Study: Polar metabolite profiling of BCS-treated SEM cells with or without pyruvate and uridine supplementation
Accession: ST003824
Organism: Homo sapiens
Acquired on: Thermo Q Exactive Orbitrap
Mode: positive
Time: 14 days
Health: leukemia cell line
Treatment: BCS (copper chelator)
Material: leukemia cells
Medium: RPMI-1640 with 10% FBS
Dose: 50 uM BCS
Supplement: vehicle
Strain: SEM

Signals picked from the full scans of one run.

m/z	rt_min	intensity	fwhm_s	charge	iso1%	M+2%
600.057	3.47	7.2e4	27	-	-	-
537.165	3.47	7.1e4	64	-	-	-
125.107	3.47	6.9e4	16	-	-	-
87.044	3.47	6.9e4	25	-	-	-
783.564	3.47	6.5e4	16	-	-	-
326.252	3.47	6.1e4	43	-	-	-
267.195	3.47	6.0e4	95	-	-	-
328.108	3.47	6.0e4	31	-	-	-
134.081	3.47	5.8e4	10	-	-	-
73.028	3.47	5.5e4	9	-	-	-
107.070	3.47	4.7e4	46	-	-	-
186.089	3.47	4.7e4	16	-	-	-
212.149	3.47	4.5e4	13	-	-	-
347.143	3.50	3.2e5	16	-	-	-
523.954	3.50	2.2e5	29	1	26	-
101.072	3.50	1.9e5	13	-	-	-
187.107	3.50	1.6e5	16	-	-	-
393.063	3.50	1.5e5	15	-	-	-
102.068	3.50	1.1e5	13	-	-	-
896.841	3.50	1.0e5	22	-	-	-
422.975	3.50	9.3e4	31	-	-	-
178.159	3.50	9.0e4	87	-	-	-
448.231	3.50	7.7e4	31	-	-	-
434.332	3.50	7.2e4	75	-	-	-
438.376	3.50	6.6e4	119	-	-	-
157.072	3.50	6.4e4	9	-	-	-
207.159	3.50	5.4e4	30	-	-	-
235.169	3.50	5.2e4	12	-	-	-
529.013	3.52	2.6e5	13	-	-	-
169.060	3.52	2.4e5	15	-	-	-
444.378	3.52	1.6e5	110	-	-	-
461.357	3.52	9.8e4	54	-	-	-
815.628	3.52	4.0e4	13	-	-	-
290.086	3.55	4.1e5	16	-	-	-
201.087	3.55	1.9e5	16	-	-	-
193.001	3.55	8.0e4	35	-	-	-
877.907	3.55	7.3e4	22	-	-	-
297.241	3.55	6.5e4	47	-	-	-
330.007	3.55	6.3e4	29	-	-	-
169.097	3.55	6.1e4	22	-	-	-
306.081	3.55	6.0e4	9	-	-	-
366.073	3.55	4.9e4	16	-	-	-
279.179	3.55	4.7e4	38	-	-	-
204.086	3.55	4.7e4	13	-	-	-
99.055	3.55	4.7e4	42	-	-	-
270.315	3.57	3.6e5	38	1	21	-
213.098	3.57	3.0e5	95	-	-	-
315.087	3.57	2.2e5	15	-	-	-
194.084	3.57	1.2e5	32	-	-	-
681.475	3.57	6.8e4	31	-	-	-
294.053	3.57	6.7e4	37	-	-	-
153.065	3.57	5.5e4	37	-	-	-
109.101	3.57	5.3e4	28	-	-	-
165.065	3.57	5.2e4	15	-	-	-
123.091	3.57	4.9e4	22	-	-	-
384.293	3.57	4.7e4	7	-	-	-
768.578	3.57	4.4e4	13	-	-	-
152.070	3.60	4.5e5	15	-	-	-
134.060	3.60	9.9e4	15	-	-	-
138.055	3.60	7.6e4	70	-	-	-
139.988	3.60	7.5e4	29	-	-	-
157.060	3.60	7.3e4	18	-	-	-
139.050	3.60	7.2e4	97	-	-	-
452.320	3.60	6.3e4	119	-	-	-
186.076	3.60	6.1e4	105	-	-	-
184.038	3.60	6.1e4	69	-	-	-
204.122	3.60	5.8e4	18	-	-	-
211.096	3.60	5.4e4	36	-	-	-
302.049	3.62	2.5e5	16	-	-	-
480.947	3.62	1.5e5	53	-	-	-
427.102	3.62	9.2e4	6	-	-	-
228.231	3.62	8.1e4	31	-	-	-
383.215	3.62	7.8e4	102	-	-	-
249.184	3.62	6.9e4	138	-	-	-
759.212	3.62	6.8e4	60	-	-	-
454.923	3.62	6.5e4	18	-	-	-
255.074	3.62	6.0e4	26	-	-	-
97.101	3.62	5.7e4	19	-	-	-
533.442	3.62	5.7e4	19	-	-	-
197.153	3.62	4.4e4	12	-	-	-
876.914	3.65	1.6e5	25	-	-	-
209.101	3.65	1.1e5	53	-	-	-
95.060	3.65	1.0e5	18	-	-	-
207.017	3.65	7.1e4	72	-	-	-
144.065	3.65	5.4e4	13	-	-	-
216.195	3.65	4.7e4	25	-	-	-
127.086	3.67	4.4e5	26	-	-	-
269.046	3.67	1.4e5	7	-	-	-
235.007	3.67	1.4e5	10	-	-	-
174.076	3.67	5.0e4	21	-	-	-
368.262	3.67	4.7e4	60	-	-	-
446.001	3.69	3.6e5	12	1	16	-
381.019	3.69	2.3e5	22	1	22	-
168.065	3.69	2.3e5	18	-	-	-
214.090	3.69	2.0e5	84	-	-	-
131.034	3.69	1.7e5	10	-	-	-
195.076	3.69	1.6e5	32	-	-	-
203.102	3.69	8.0e4	19	-	-	-
116.070	3.69	7.0e4	79	-	-	-
126.055	3.69	5.3e4	16	-	-	-
